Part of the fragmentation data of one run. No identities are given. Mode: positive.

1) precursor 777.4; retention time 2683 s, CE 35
mz 615.0 abund 100
mz 453.2 abund 37
mz 435.3 abund 30
mz 597.1 abund 27
mz 471.0 abund 26
mz 407.2 abund 10
mz 423.2 abund 9
mz 395.2 abund 7
mz 579.1 abund 7
mz 599.2 abund 5
mz 567.1 abund 5
mz 247.1 abund 5
mz 601.2 abund 5
mz 566.9 abund 4
mz 601.0 abund 4
mz 616.1 abund 4
mz 757.2 abund 4
mz 759.2 abund 3
mz 758.1 abund 3
mz 566.7 abund 3
mz 758.3 abund 3
mz 539.0 abund 3

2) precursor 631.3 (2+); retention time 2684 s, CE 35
mz 476.9 abund 100
mz 549.8 abund 78
mz 557.9 abund 69
mz 467.9 abund 44
mz 777.0 abund 39
mz 952.9 abund 37
mz 386.9 abund 35
mz 550.3 abund 24
mz 468.9 abund 23
mz 298.9 abund 20
mz 477.4 abund 16
mz 290.0 abund 15
mz 395.8 abund 13
mz 540.8 abund 13
mz 462.0 abund 12
mz 790.9 abund 12
mz 953.9 abund 10
mz 379.9 abund 10
mz 615.1 abund 9
mz 443.8 abund 9
mz 550.8 abund 9
mz 380.9 abund 8

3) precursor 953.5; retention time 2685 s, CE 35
mz 791.0 abund 100
mz 773.1 abund 36
mz 615.0 abund 34
mz 453.2 abund 31
mz 597.0 abund 28
mz 435.2 abund 23
mz 754.9 abund 19
mz 755.2 abund 18
mz 471.2 abund 11
mz 611.2 abund 11
mz 470.9 abund 10
mz 610.9 abund 10
mz 407.3 abund 8
mz 579.0 abund 8
mz 646.9 abund 7
mz 628.9 abund 6
mz 423.1 abund 6
mz 395.2 abund 6
mz 578.8 abund 5
mz 647.1 abund 5
mz 567.1 abund 5
mz 629.3 abund 4

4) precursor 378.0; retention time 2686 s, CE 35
mz 309.9 abund 100
mz 310.9 abund 14
mz 308.9 abund 11
mz 307.9 abund 5

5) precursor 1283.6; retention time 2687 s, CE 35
mz 799.3 abund 100
mz 800.4 abund 38
mz 1021.3 abund 15
mz 507.0 abund 12
mz 1137.3 abund 11
mz 1022.4 abund 7
mz 801.4 abund 7
mz 977.4 abund 6
mz 975.2 abund 5
mz 1022.1 abund 5
mz 1138.2 abund 5
mz 801.6 abund 4
mz 975.4 abund 4
mz 875.4 abund 3
mz 1119.1 abund 3
mz 781.2 abund 3
mz 978.4 abund 3
mz 831.2 abund 3
mz 1200.3 abund 3
mz 1022.9 abund 3
mz 801.1 abund 3
mz 507.9 abund 2

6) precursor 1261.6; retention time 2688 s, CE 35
mz 1115.0 abund 100
mz 755.1 abund 95
mz 952.9 abund 83
mz 791.0 abund 77
mz 615.0 abund 77
mz 596.9 abund 71
mz 772.9 abund 64
mz 772.6 abund 53
mz 775.4 abund 50
mz 1098.5 abund 35
mz 453.1 abund 33
mz 435.3 abund 27
mz 776.3 abund 26
mz 1099.0 abund 26
mz 435.1 abund 26
mz 760.9 abund 22
mz 776.8 abund 21
mz 777.1 abund 20
mz 471.1 abund 19
mz 579.2 abund 19
mz 579.0 abund 15
mz 611.2 abund 13

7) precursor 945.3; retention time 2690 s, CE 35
mz 926.3 abund 100
mz 667.0 abund 96
mz 926.1 abund 95
mz 927.2 abund 66
mz 914.8 abund 49
mz 764.1 abund 46
mz 323.0 abund 45
mz 909.1 abund 44
mz 899.2 abund 42
mz 367.1 abund 40
mz 784.1 abund 39
mz 601.1 abund 38
mz 367.2 abund 33
mz 879.1 abund 33
mz 782.1 abund 32
mz 696.9 abund 32
mz 914.1 abund 29
mz 926.7 abund 28
mz 565.2 abund 28
mz 637.1 abund 28
mz 901.1 abund 27
mz 605.0 abund 27

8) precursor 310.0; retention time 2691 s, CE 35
mz 281.9 abund 100
mz 246.0 abund 65
mz 267.8 abund 56
mz 203.9 abund 27
mz 243.9 abund 25
mz 245.0 abund 24
mz 281.0 abund 18
mz 247.0 abund 17
mz 176.9 abund 15
mz 201.8 abund 11
mz 282.9 abund 10
mz 209.0 abund 10
mz 266.7 abund 8
mz 266.9 abund 7
mz 210.9 abund 6
mz 207.9 abund 5
mz 174.9 abund 5
mz 239.8 abund 5
mz 268.8 abund 5
mz 269.0 abund 4
mz 179.9 abund 4
mz 209.9 abund 3

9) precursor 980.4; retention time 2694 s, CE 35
mz 945.0 abund 100
mz 816.2 abund 69
mz 961.2 abund 55
mz 962.2 abund 54
mz 817.3 abund 49
mz 960.1 abund 41
mz 323.0 abund 35
mz 666.9 abund 34
mz 888.3 abund 34
mz 667.2 abund 33
mz 818.1 abund 33
mz 944.3 abund 31
mz 671.1 abund 29
mz 669.3 abund 28
mz 831.3 abund 27
mz 945.5 abund 25
mz 945.7 abund 22
mz 945.9 abund 22
mz 325.0 abund 21
mz 653.3 abund 20
mz 605.2 abund 20
mz 818.4 abund 19

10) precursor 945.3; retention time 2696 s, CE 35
mz 926.1 abund 100
mz 927.1 abund 49
mz 927.4 abund 40
mz 764.2 abund 36
mz 928.2 abund 31
mz 667.0 abund 23
mz 782.1 abund 22
mz 784.3 abund 21
mz 666.8 abund 20
mz 912.2 abund 18
mz 798.0 abund 17
mz 783.3 abund 17
mz 783.0 abund 16
mz 784.1 abund 15
mz 600.8 abund 15
mz 911.1 abund 14
mz 912.4 abund 12
mz 797.2 abund 12
mz 766.2 abund 12
mz 765.3 abund 11
mz 908.2 abund 11
mz 915.0 abund 10

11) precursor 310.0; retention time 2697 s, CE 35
mz 281.9 abund 100
mz 267.8 abund 65
mz 245.9 abund 63
mz 244.0 abund 29
mz 203.9 abund 19
mz 244.9 abund 17
mz 246.9 abund 15
mz 280.9 abund 13
mz 282.9 abund 12
mz 176.9 abund 11
mz 201.9 abund 10
mz 209.0 abund 8
mz 268.8 abund 7
mz 266.9 abund 6
mz 239.9 abund 6
mz 174.9 abund 4
mz 210.8 abund 4
mz 211.0 abund 4
mz 207.9 abund 4
mz 202.9 abund 4
mz 208.2 abund 4
mz 224.7 abund 3

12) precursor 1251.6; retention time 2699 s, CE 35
mz 1105.0 abund 100
mz 599.1 abund 66
mz 581.2 abund 47
mz 423.2 abund 42
mz 616.9 abund 41
mz 441.2 abund 31
mz 1087.3 abund 26
mz 1104.2 abund 25
mz 1088.4 abund 23
mz 634.8 abund 22
mz 1102.9 abund 20
mz 943.0 abund 18
mz 1120.3 abund 18
mz 1233.2 abund 17
mz 1105.6 abund 16
mz 616.4 abund 15
mz 762.8 abund 14
mz 766.9 abund 14
mz 1145.1 abund 14
mz 1088.2 abund 13
mz 909.4 abund 13
mz 600.2 abund 13

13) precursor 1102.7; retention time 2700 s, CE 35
mz 665.3 abund 100
mz 1043.4 abund 54
mz 666.2 abund 44
mz 1083.6 abund 30
mz 1083.3 abund 26
mz 647.3 abund 26
mz 892.2 abund 21
mz 1044.2 abund 20
mz 607.2 abund 17
mz 1084.3 abund 15
mz 1084.6 abund 15
mz 648.2 abund 13
mz 485.1 abund 12
mz 486.0 abund 12
mz 1043.8 abund 11
mz 504.2 abund 11
mz 486.3 abund 10
mz 892.6 abund 10
mz 891.4 abund 9
mz 608.2 abund 9
mz 834.4 abund 8
mz 940.3 abund 8

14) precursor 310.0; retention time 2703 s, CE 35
mz 281.9 abund 100
mz 246.0 abund 100
mz 267.8 abund 73
mz 244.0 abund 39
mz 203.9 abund 28
mz 246.9 abund 26
mz 245.0 abund 26
mz 202.0 abund 21
mz 282.9 abund 15
mz 280.8 abund 15
mz 176.9 abund 12
mz 209.0 abund 8
mz 266.9 abund 8
mz 210.0 abund 7
mz 211.1 abund 6
mz 174.9 abund 6
mz 268.8 abund 5
mz 208.1 abund 5
mz 207.9 abund 5
mz 203.0 abund 4
mz 225.0 abund 4
mz 195.0 abund 3

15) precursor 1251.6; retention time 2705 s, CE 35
mz 1105.1 abund 100
mz 599.1 abund 79
mz 616.9 abund 62
mz 1104.6 abund 55
mz 441.2 abund 46
mz 581.2 abund 42
mz 423.3 abund 38
mz 580.9 abund 18
mz 635.0 abund 17
mz 781.0 abund 17
mz 797.2 abund 15
mz 1087.3 abund 15
mz 780.8 abund 14
mz 1104.0 abund 13
mz 1105.8 abund 11
mz 958.4 abund 11
mz 924.7 abund 11
mz 634.5 abund 10
mz 766.8 abund 10
mz 1103.1 abund 10
mz 767.0 abund 10
mz 1233.3 abund 10

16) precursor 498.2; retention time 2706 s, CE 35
mz 480.1 abund 100
mz 481.1 abund 63
mz 352.0 abund 31
mz 354.1 abund 14
mz 482.1 abund 11
mz 353.0 abund 6
mz 355.1 abund 3
mz 336.1 abund 3
mz 406.1 abund 2
mz 405.9 abund 2
mz 416.0 abund 2

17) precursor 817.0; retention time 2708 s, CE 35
mz 439.9 abund 100
mz 441.9 abund 40
mz 438.0 abund 31
mz 441.7 abund 31
mz 533.9 abund 17
mz 345.9 abund 16
mz 440.9 abund 15
mz 439.0 abund 12
mz 241.9 abund 9
mz 535.9 abund 8
mz 343.9 abund 8
mz 347.9 abund 8
mz 443.0 abund 6
mz 618.9 abund 6
mz 531.9 abund 5
mz 798.1 abund 5
mz 244.0 abund 5
mz 720.9 abund 5
mz 669.1 abund 4
mz 654.3 abund 4
mz 443.9 abund 4
mz 650.9 abund 4

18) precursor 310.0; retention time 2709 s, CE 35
mz 282.0 abund 100
mz 246.0 abund 63
mz 267.8 abund 57
mz 243.9 abund 27
mz 203.9 abund 23
mz 247.0 abund 20
mz 245.0 abund 19
mz 281.0 abund 12
mz 201.8 abund 11
mz 209.0 abund 10
mz 282.9 abund 10
mz 176.9 abund 9
mz 268.8 abund 7
mz 210.0 abund 6
mz 210.9 abund 6
mz 266.8 abund 6
mz 208.0 abund 6
mz 174.9 abund 5
mz 202.7 abund 4
mz 240.0 abund 4
mz 265.8 abund 3
mz 224.9 abund 3

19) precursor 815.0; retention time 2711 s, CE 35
mz 439.8 abund 100
mz 437.9 abund 88
mz 441.8 abund 19
mz 345.9 abund 18
mz 797.8 abund 17
mz 343.9 abund 15
mz 438.9 abund 14
mz 531.8 abund 12
mz 533.8 abund 12
mz 440.9 abund 11
mz 619.0 abund 7
mz 457.6 abund 6
mz 243.9 abund 6
mz 616.9 abund 6
mz 455.2 abund 5
mz 241.9 abund 5
mz 637.0 abund 5
mz 455.8 abund 4
mz 636.8 abund 4
mz 796.3 abund 4
mz 455.5 abund 4
mz 639.0 abund 4

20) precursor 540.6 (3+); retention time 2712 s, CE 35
mz 736.3 abund 100
mz 736.8 abund 89
mz 737.3 abund 29
mz 491.3 abund 21
mz 509.6 abund 18
mz 491.8 abund 12
mz 497.7 abund 9
mz 525.5 abund 8
mz 737.7 abund 7
mz 679.9 abund 7
mz 510.0 abund 5
mz 497.1 abund 5
mz 498.0 abund 4
mz 525.2 abund 4
mz 582.5 abund 4
mz 680.3 abund 4
mz 679.6 abund 4
mz 582.7 abund 4
mz 626.3 abund 4
mz 583.4 abund 3
mz 509.1 abund 3
mz 525.0 abund 3

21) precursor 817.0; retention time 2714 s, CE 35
mz 439.9 abund 100
mz 437.8 abund 40
mz 441.9 abund 37
mz 440.9 abund 15
mz 345.9 abund 15
mz 533.8 abund 14
mz 343.9 abund 11
mz 444.0 abund 8
mz 242.0 abund 8
mz 619.0 abund 8
mz 244.0 abund 6
mz 347.9 abund 6
mz 457.5 abund 6
mz 535.9 abund 6
mz 438.6 abund 6
mz 438.9 abund 5
mz 798.2 abund 5
mz 531.9 abund 5
mz 799.2 abund 5
mz 455.4 abund 4
mz 442.9 abund 4
mz 532.1 abund 4

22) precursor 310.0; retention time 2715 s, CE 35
mz 281.9 abund 100
mz 246.0 abund 70
mz 267.8 abund 56
mz 243.9 abund 25
mz 247.0 abund 23
mz 203.9 abund 23
mz 244.9 abund 15
mz 280.9 abund 14
mz 282.9 abund 14
mz 176.9 abund 13
mz 201.9 abund 10
mz 208.9 abund 8
mz 208.0 abund 7
mz 266.8 abund 7
mz 268.8 abund 6
mz 202.9 abund 4
mz 174.9 abund 4
mz 180.0 abund 4
mz 239.9 abund 4
mz 217.9 abund 4
mz 210.0 abund 3
mz 179.8 abund 3

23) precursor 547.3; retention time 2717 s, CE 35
mz 385.1 abund 100
mz 427.2 abund 40
mz 529.2 abund 39
mz 473.1 abund 37
mz 465.1 abund 21
mz 386.2 abund 21
mz 368.0 abund 14
mz 473.4 abund 13
mz 530.1 abund 13
mz 428.2 abund 13
mz 530.3 abund 12
mz 502.9 abund 11
mz 474.2 abund 11
mz 467.2 abund 11
mz 458.2 abund 11
mz 382.1 abund 11
mz 522.9 abund 11
mz 512.1 abund 10
mz 418.2 abund 10
mz 538.7 abund 9
mz 537.3 abund 9
mz 367.7 abund 9

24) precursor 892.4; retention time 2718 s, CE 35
mz 730.1 abund 100
mz 860.2 abund 57
mz 442.0 abund 44
mz 861.2 abund 34
mz 769.2 abund 33
mz 698.2 abund 32
mz 731.1 abund 28
mz 607.1 abund 23
mz 604.0 abund 22
mz 443.1 abund 18
mz 410.0 abund 17
mz 603.7 abund 15
mz 770.2 abund 13
mz 699.1 abund 13
mz 412.1 abund 13
mz 608.2 abund 10
mz 385.1 abund 9
mz 728.0 abund 8
mz 728.2 abund 7
mz 874.2 abund 7
mz 827.6 abund 7
mz 729.3 abund 7

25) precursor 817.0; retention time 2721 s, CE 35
mz 439.9 abund 100
mz 441.9 abund 45
mz 437.9 abund 41
mz 346.0 abund 16
mz 440.9 abund 16
mz 534.0 abund 14
mz 345.7 abund 11
mz 242.0 abund 10
mz 533.8 abund 10
mz 343.9 abund 10
mz 619.0 abund 9
mz 798.2 abund 8
mz 438.9 abund 8
mz 457.5 abund 7
mz 347.9 abund 7
mz 459.3 abund 6
mz 535.8 abund 6
mz 244.0 abund 5
mz 531.9 abund 5
mz 736.1 abund 4
mz 534.9 abund 4
mz 443.9 abund 4

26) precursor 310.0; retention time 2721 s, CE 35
mz 281.9 abund 100
mz 246.0 abund 71
mz 267.8 abund 60
mz 243.9 abund 30
mz 203.9 abund 23
mz 245.0 abund 18
mz 247.0 abund 18
mz 281.0 abund 16
mz 201.9 abund 14
mz 176.9 abund 13
mz 209.0 abund 12
mz 266.8 abund 11
mz 282.9 abund 10
mz 283.1 abund 9
mz 239.9 abund 7
mz 174.9 abund 6
mz 203.0 abund 5
mz 210.0 abund 5
mz 269.0 abund 5
mz 279.0 abund 4
mz 268.8 abund 4
mz 208.0 abund 4

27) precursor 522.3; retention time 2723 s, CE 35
mz 320.7 abund 100
mz 338.9 abund 79
mz 162.8 abund 30
mz 149.0 abund 20
mz 487.0 abund 12
mz 302.8 abund 12
mz 503.9 abund 11
mz 504.1 abund 11
mz 440.7 abund 10
mz 273.0 abund 10
mz 357.2 abund 10
mz 503.1 abund 9
mz 321.7 abund 9
mz 502.8 abund 8
mz 356.0 abund 8
mz 311.1 abund 7
mz 504.5 abund 7
mz 505.2 abund 6
mz 356.9 abund 6
mz 473.2 abund 6
mz 503.5 abund 6
mz 159.0 abund 6

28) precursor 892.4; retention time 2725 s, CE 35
mz 730.1 abund 100
mz 860.2 abund 64
mz 442.1 abund 59
mz 731.1 abund 35
mz 698.0 abund 30
mz 603.9 abund 30
mz 861.3 abund 28
mz 698.3 abund 24
mz 769.1 abund 24
mz 728.0 abund 23
mz 861.0 abund 21
mz 607.1 abund 21
mz 410.1 abund 19
mz 697.1 abund 16
mz 696.1 abund 16
mz 858.1 abund 16
mz 857.8 abund 12
mz 631.2 abund 12
mz 663.2 abund 12
mz 770.0 abund 12
mz 699.3 abund 12
mz 412.0 abund 11

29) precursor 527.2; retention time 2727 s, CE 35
mz 351.1 abund 100
mz 352.1 abund 17
mz 494.0 abund 4
mz 509.4 abund 3
mz 483.2 abund 3
mz 509.1 abund 3
mz 483.0 abund 2

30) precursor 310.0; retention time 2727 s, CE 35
mz 281.9 abund 100
mz 246.0 abund 67
mz 267.8 abund 65
mz 244.0 abund 40
mz 203.9 abund 21
mz 246.9 abund 20
mz 244.9 abund 17
mz 201.9 abund 15
mz 176.9 abund 13
mz 280.9 abund 13
mz 282.8 abund 12
mz 266.8 abund 10
mz 210.0 abund 9
mz 268.8 abund 8
mz 239.9 abund 7
mz 209.0 abund 7
mz 174.8 abund 7
mz 209.1 abund 6
mz 211.0 abund 5
mz 208.0 abund 5
mz 202.8 abund 5
mz 224.8 abund 4

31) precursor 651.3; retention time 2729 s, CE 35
mz 494.1 abund 100
mz 495.1 abund 27
mz 619.1 abund 26
mz 615.1 abund 23
mz 616.1 abund 9
mz 620.1 abund 9
mz 436.2 abund 7
mz 633.1 abund 5
mz 634.1 abund 4
mz 591.1 abund 3
mz 632.1 abund 3
mz 479.9 abund 3
mz 601.2 abund 3
mz 461.9 abund 3
mz 437.1 abund 2
mz 583.1 abund 2
mz 618.2 abund 2

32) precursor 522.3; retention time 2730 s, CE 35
mz 320.7 abund 100
mz 338.8 abund 75
mz 487.0 abund 33
mz 162.8 abund 30
mz 504.1 abund 29
mz 503.0 abund 28
mz 503.3 abund 23
mz 149.0 abund 22
mz 504.7 abund 18
mz 320.1 abund 14
mz 273.2 abund 13
mz 512.0 abund 12
mz 302.8 abund 11
mz 440.0 abund 11
mz 293.1 abund 11
mz 433.1 abund 10
mz 440.3 abund 10
mz 477.1 abund 9
mz 439.7 abund 9
mz 512.6 abund 8
mz 339.7 abund 8
mz 311.0 abund 8

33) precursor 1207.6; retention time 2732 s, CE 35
mz 1061.0 abund 100
mz 669.3 abund 84
mz 687.0 abund 78
mz 669.1 abund 77
mz 705.0 abund 51
mz 668.7 abund 29
mz 687.4 abund 26
mz 705.3 abund 25
mz 439.1 abund 21
mz 1044.8 abund 18
mz 421.2 abund 18
mz 421.4 abund 18
mz 868.5 abund 16
mz 722.5 abund 15
mz 868.9 abund 15
mz 403.4 abund 14
mz 1173.1 abund 14
mz 1187.2 abund 14
mz 880.8 abund 11
mz 906.0 abund 11
mz 1189.3 abund 10
mz 651.2 abund 10

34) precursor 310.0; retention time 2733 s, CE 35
mz 281.9 abund 100
mz 245.9 abund 57
mz 267.7 abund 50
mz 243.9 abund 29
mz 203.8 abund 20
mz 244.9 abund 19
mz 201.9 abund 13
mz 280.9 abund 12
mz 246.9 abund 11
mz 282.9 abund 9
mz 176.9 abund 9
mz 210.0 abund 7
mz 266.8 abund 6
mz 209.0 abund 5
mz 268.8 abund 5
mz 208.1 abund 5
mz 211.0 abund 4
mz 174.9 abund 4
mz 239.9 abund 4
mz 203.0 abund 3
mz 291.1 abund 3
mz 224.7 abund 3

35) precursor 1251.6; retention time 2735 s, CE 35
mz 473.0 abund 100
mz 972.8 abund 96
mz 455.1 abund 95
mz 634.9 abund 80
mz 973.1 abund 78
mz 1105.1 abund 75
mz 634.6 abund 75
mz 1118.9 abund 74
mz 437.3 abund 67
mz 619.0 abund 59
mz 780.9 abund 48
mz 1104.9 abund 48
mz 631.1 abund 45
mz 1205.3 abund 44
mz 780.5 abund 39
mz 648.9 abund 38
mz 810.9 abund 37
mz 810.6 abund 37
mz 1089.2 abund 33
mz 1104.1 abund 29
mz 1087.2 abund 27
mz 1071.2 abund 26

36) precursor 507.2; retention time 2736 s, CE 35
mz 345.0 abund 100
mz 346.0 abund 14

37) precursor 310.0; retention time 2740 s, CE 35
mz 281.9 abund 100
mz 267.8 abund 71
mz 246.0 abund 59
mz 244.0 abund 29
mz 203.9 abund 25
mz 245.0 abund 22
mz 280.9 abund 14
mz 246.8 abund 13
mz 282.9 abund 12
mz 201.9 abund 12
mz 266.8 abund 10
mz 268.8 abund 10
mz 176.8 abund 9
mz 209.0 abund 8
mz 210.1 abund 7
mz 174.8 abund 5
mz 180.0 abund 5
mz 202.9 abund 5
mz 211.1 abund 5
mz 247.8 abund 5
mz 208.0 abund 4
mz 175.9 abund 4

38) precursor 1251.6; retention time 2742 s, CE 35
mz 972.9 abund 100
mz 455.1 abund 98
mz 1119.0 abund 91
mz 437.3 abund 85
mz 1105.2 abund 80
mz 1104.9 abund 70
mz 781.0 abund 51
mz 613.1 abund 50
mz 472.9 abund 49
mz 780.7 abund 47
mz 635.0 abund 47
mz 1118.6 abund 44
mz 1231.3 abund 36
mz 425.2 abund 36
mz 619.0 abund 33
mz 630.8 abund 32
mz 810.8 abund 29
mz 1090.4 abund 25
mz 1089.4 abund 24
mz 1104.1 abund 24
mz 810.5 abund 24
mz 630.5 abund 23

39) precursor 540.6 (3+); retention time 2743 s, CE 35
mz 736.7 abund 100
mz 736.3 abund 90
mz 737.3 abund 32
mz 491.1 abund 19
mz 491.4 abund 17
mz 509.4 abund 12
mz 509.7 abund 12
mz 523.1 abund 10
mz 497.6 abund 8
mz 525.8 abund 7
mz 626.3 abund 6
mz 510.3 abund 5
mz 498.3 abund 5
mz 522.8 abund 5
mz 491.8 abund 5
mz 525.5 abund 5
mz 679.7 abund 5
mz 505.2 abund 5
mz 582.6 abund 4
mz 492.0 abund 4
mz 504.9 abund 4
mz 458.3 abund 4

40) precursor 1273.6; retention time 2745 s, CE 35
mz 789.4 abund 100
mz 790.4 abund 37
mz 507.1 abund 12
mz 1141.5 abund 3
mz 1218.4 abund 3
mz 1142.5 abund 3
mz 787.3 abund 2
mz 1157.5 abund 2

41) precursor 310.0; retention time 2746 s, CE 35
mz 281.9 abund 100
mz 267.8 abund 72
mz 245.9 abund 69
mz 243.9 abund 34
mz 203.8 abund 29
mz 245.0 abund 22
mz 201.9 abund 16
mz 246.8 abund 16
mz 283.1 abund 15
mz 280.8 abund 13
mz 177.0 abund 13
mz 282.9 abund 12
mz 268.9 abund 10
mz 266.8 abund 9
mz 209.0 abund 9
mz 210.0 abund 5
mz 208.1 abund 5
mz 174.8 abund 5
mz 211.0 abund 4
mz 202.9 abund 3
mz 240.0 abund 3
mz 278.7 abund 3

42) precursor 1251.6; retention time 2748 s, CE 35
mz 455.2 abund 100
mz 1104.9 abund 81
mz 1118.9 abund 77
mz 1105.2 abund 75
mz 973.1 abund 70
mz 437.2 abund 58
mz 972.8 abund 45
mz 473.0 abund 43
mz 613.1 abund 38
mz 619.0 abund 38
mz 781.0 abund 33
mz 810.7 abund 27
mz 419.1 abund 26
mz 630.9 abund 25
mz 1211.5 abund 25
mz 1103.0 abund 23
mz 635.0 abund 23
mz 811.3 abund 23
mz 617.0 abund 22
mz 1104.3 abund 20
mz 425.3 abund 18
mz 780.5 abund 18

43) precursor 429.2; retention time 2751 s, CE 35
mz 181.0 abund 100
mz 163.0 abund 11
mz 411.0 abund 10
mz 145.0 abund 8
mz 392.9 abund 8
mz 410.6 abund 4
mz 182.0 abund 4
mz 375.0 abund 3
mz 230.9 abund 3

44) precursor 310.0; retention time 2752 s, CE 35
mz 281.9 abund 100
mz 246.0 abund 71
mz 267.9 abund 61
mz 244.0 abund 31
mz 203.8 abund 19
mz 245.0 abund 19
mz 246.9 abund 18
mz 280.9 abund 13
mz 209.0 abund 12
mz 176.9 abund 11
mz 201.9 abund 11
mz 266.9 abund 10
mz 282.9 abund 9
mz 268.9 abund 8
mz 208.0 abund 8
mz 174.9 abund 6
mz 239.9 abund 6
mz 211.0 abund 5
mz 210.0 abund 4
mz 202.9 abund 3
mz 224.9 abund 3
mz 215.9 abund 3

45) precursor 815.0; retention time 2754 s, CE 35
mz 437.9 abund 100
mz 439.8 abund 93
mz 441.9 abund 21
mz 343.8 abund 17
mz 438.9 abund 13
mz 440.9 abund 13
mz 531.9 abund 13
mz 345.8 abund 13
mz 619.0 abund 10
mz 533.8 abund 10
mz 241.9 abund 9
mz 457.6 abund 7
mz 457.4 abund 7
mz 796.3 abund 6
mz 455.5 abund 6
mz 455.6 abund 5
mz 800.0 abund 5
mz 619.3 abund 5
mz 243.9 abund 5
mz 457.8 abund 5
mz 782.2 abund 4
mz 347.9 abund 4

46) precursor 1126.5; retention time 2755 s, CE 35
mz 1066.5 abund 100
mz 1067.5 abund 37
mz 1106.6 abund 29
mz 1107.5 abund 9
mz 1068.5 abund 9
mz 995.5 abund 6
mz 1065.5 abund 6
mz 1096.5 abund 5
mz 1038.6 abund 4
mz 1108.5 abund 4
mz 964.0 abund 3
mz 964.3 abund 3
mz 864.4 abund 3
mz 784.2 abund 2
mz 802.3 abund 2

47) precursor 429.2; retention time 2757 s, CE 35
mz 181.0 abund 100
mz 163.0 abund 13
mz 410.9 abund 10
mz 145.0 abund 9
mz 392.8 abund 7
mz 393.0 abund 6
mz 230.9 abund 4
mz 375.0 abund 3
mz 375.2 abund 2
mz 374.8 abund 2

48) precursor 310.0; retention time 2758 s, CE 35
mz 281.9 abund 100
mz 267.8 abund 65
mz 245.9 abund 59
mz 244.0 abund 34
mz 203.8 abund 22
mz 244.9 abund 19
mz 281.0 abund 15
mz 246.9 abund 13
mz 201.9 abund 13
mz 282.9 abund 12
mz 209.0 abund 9
mz 176.9 abund 8
mz 266.8 abund 6
mz 202.9 abund 6
mz 268.8 abund 6
mz 207.9 abund 6
mz 210.0 abund 6
mz 202.7 abund 5
mz 174.8 abund 5
mz 239.9 abund 4
mz 211.1 abund 4
mz 299.6 abund 4

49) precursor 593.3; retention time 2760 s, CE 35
mz 327.1 abund 100
mz 557.2 abund 65
mz 309.1 abund 62
mz 575.3 abund 58
mz 575.1 abund 58
mz 557.0 abund 58
mz 345.2 abund 55
mz 539.1 abund 52
mz 291.2 abund 41
mz 435.2 abund 40
mz 576.8 abund 33
mz 576.2 abund 28
mz 271.0 abund 24
mz 395.1 abund 23
mz 217.1 abund 22
mz 574.7 abund 20
mz 574.1 abund 19
mz 343.1 abund 19
mz 328.2 abund 19
mz 573.7 abund 18
mz 558.3 abund 18
mz 430.1 abund 18

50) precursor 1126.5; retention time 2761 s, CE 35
mz 1066.6 abund 100
mz 1067.5 abund 32
mz 1106.6 abund 24
mz 1068.6 abund 11
mz 995.6 abund 9
mz 1107.5 abund 8
mz 1065.7 abund 6
mz 1038.6 abund 3
mz 1096.6 abund 3
mz 964.1 abund 3
mz 964.4 abund 3
mz 1108.7 abund 3
mz 1108.2 abund 2
mz 1108.5 abund 2
mz 939.1 abund 2
mz 864.4 abund 2
mz 996.3 abund 2
mz 899.5 abund 2
mz 655.3 abund 2
mz 784.2 abund 2
mz 1069.5 abund 2

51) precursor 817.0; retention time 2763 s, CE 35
mz 439.9 abund 100
mz 437.9 abund 39
mz 441.8 abund 35
mz 440.8 abund 16
mz 533.9 abund 14
mz 345.9 abund 12
mz 343.8 abund 9
mz 438.9 abund 9
mz 242.0 abund 8
mz 438.7 abund 7
mz 457.7 abund 7
mz 798.3 abund 7
mz 798.0 abund 6
mz 618.9 abund 6
mz 347.8 abund 6
mz 532.0 abund 6
mz 535.8 abund 5
mz 243.9 abund 5
mz 799.0 abund 5
mz 797.0 abund 5
mz 442.8 abund 5
mz 620.7 abund 5

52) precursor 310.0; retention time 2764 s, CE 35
mz 281.9 abund 100
mz 245.9 abund 66
mz 267.8 abund 59
mz 243.9 abund 36
mz 203.9 abund 20
mz 281.0 abund 18
mz 244.9 abund 17
mz 247.0 abund 17
mz 201.8 abund 16
mz 282.9 abund 12
mz 283.1 abund 12
mz 176.9 abund 11
mz 208.9 abund 11
mz 266.9 abund 8
mz 268.9 abund 7
mz 208.0 abund 6
mz 266.7 abund 4
mz 291.1 abund 4
mz 240.0 abund 4
mz 202.9 abund 4
mz 211.0 abund 4
mz 174.9 abund 3

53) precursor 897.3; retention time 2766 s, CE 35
mz 877.2 abund 100
mz 879.2 abund 80
mz 735.2 abund 45
mz 323.0 abund 41
mz 880.3 abund 40
mz 878.9 abund 35
mz 840.7 abund 34
mz 719.2 abund 33
mz 495.1 abund 33
mz 583.2 abund 32
mz 878.2 abund 32
mz 878.5 abund 32
mz 861.1 abund 31
mz 291.0 abund 30
mz 863.1 abund 30
mz 863.4 abund 30
mz 291.2 abund 29
mz 880.0 abund 27
mz 655.1 abund 27
mz 866.4 abund 26
mz 565.1 abund 26
mz 721.1 abund 25

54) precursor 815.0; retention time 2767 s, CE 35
mz 439.9 abund 100
mz 437.9 abund 82
mz 442.0 abund 24
mz 345.9 abund 16
mz 343.9 abund 15
mz 533.9 abund 15
mz 440.9 abund 12
mz 531.9 abund 11
mz 242.0 abund 10
mz 438.9 abund 10
mz 619.0 abund 8
mz 457.5 abund 7
mz 796.0 abund 5
mz 456.8 abund 5
mz 739.4 abund 5
mz 342.0 abund 4
mz 457.3 abund 4
mz 617.2 abund 4
mz 455.6 abund 4
mz 535.8 abund 4
mz 796.2 abund 4
mz 617.0 abund 4

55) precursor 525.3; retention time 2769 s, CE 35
mz 507.2 abund 100
mz 345.1 abund 43
mz 363.1 abund 11
mz 493.9 abund 9
mz 481.3 abund 8
mz 481.1 abund 8
mz 483.1 abund 6
mz 508.1 abund 6
mz 362.8 abund 5
mz 347.1 abund 4
mz 489.2 abund 4
mz 444.6 abund 3
mz 442.6 abund 3
mz 482.2 abund 3
mz 506.0 abund 3
mz 327.1 abund 3
mz 509.3 abund 3
mz 461.0 abund 3
mz 509.5 abund 3
mz 415.6 abund 3
mz 506.3 abund 3
mz 480.1 abund 3

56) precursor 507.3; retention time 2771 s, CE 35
mz 327.1 abund 100
mz 471.1 abund 41
mz 309.2 abund 34
mz 489.1 abund 26
mz 345.2 abund 25
mz 435.2 abund 21
mz 453.1 abund 16
mz 235.1 abund 8
mz 328.1 abund 7
mz 417.2 abund 7
mz 217.1 abund 7
mz 253.0 abund 6
mz 291.2 abund 5
mz 271.1 abund 5
mz 490.2 abund 5
mz 472.1 abund 4
mz 270.9 abund 4
mz 423.1 abund 3
mz 369.0 abund 3
mz 200.9 abund 3
mz 369.2 abund 3
mz 361.1 abund 3

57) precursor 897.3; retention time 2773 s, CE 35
mz 877.3 abund 100
mz 867.1 abund 57
mz 556.8 abund 47
mz 601.0 abund 44
mz 619.1 abund 43
mz 582.9 abund 42
mz 309.0 abund 42
mz 291.0 abund 40
mz 559.0 abund 38
mz 495.2 abund 38
mz 443.1 abund 37
mz 879.3 abund 36
mz 721.4 abund 36
mz 878.3 abund 35
mz 618.7 abund 34
mz 495.0 abund 34
mz 648.9 abund 34
mz 735.3 abund 33
mz 655.1 abund 33
mz 323.0 abund 33
mz 685.1 abund 31
mz 565.0 abund 31

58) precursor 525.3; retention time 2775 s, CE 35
mz 507.2 abund 100
mz 345.2 abund 58
mz 363.0 abund 8
mz 327.2 abund 3
mz 415.1 abund 2

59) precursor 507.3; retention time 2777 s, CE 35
mz 327.2 abund 100
mz 471.1 abund 36
mz 309.1 abund 33
mz 489.1 abund 22
mz 345.2 abund 21
mz 453.1 abund 15
mz 435.2 abund 14
mz 328.1 abund 10
mz 253.0 abund 7
mz 235.1 abund 7
mz 217.1 abund 5
mz 471.9 abund 5
mz 472.1 abund 5
mz 310.4 abund 5
mz 271.3 abund 5
mz 490.2 abund 4
mz 346.1 abund 4
mz 271.1 abund 4
mz 369.0 abund 4
mz 201.0 abund 4
mz 273.2 abund 4
mz 415.1 abund 4

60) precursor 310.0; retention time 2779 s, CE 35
mz 281.9 abund 100
mz 245.9 abund 82
mz 267.8 abund 66
mz 243.9 abund 41
mz 203.9 abund 29
mz 247.0 abund 26
mz 245.0 abund 20
mz 201.9 abund 18
mz 282.9 abund 16
mz 280.9 abund 13
mz 177.0 abund 13
mz 266.8 abund 10
mz 209.1 abund 10
mz 210.0 abund 7
mz 174.9 abund 6
mz 208.0 abund 5
mz 179.9 abund 5
mz 239.8 abund 5
mz 268.9 abund 4
mz 217.9 abund 4
mz 211.0 abund 4
mz 268.6 abund 4

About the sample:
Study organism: Lotus japonicus
Acquired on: LTQ-FT (Thermo Fisher Scientific)
This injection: organism: Lotus japonicus; ecotype: B-129; tissue: stem
Dataset: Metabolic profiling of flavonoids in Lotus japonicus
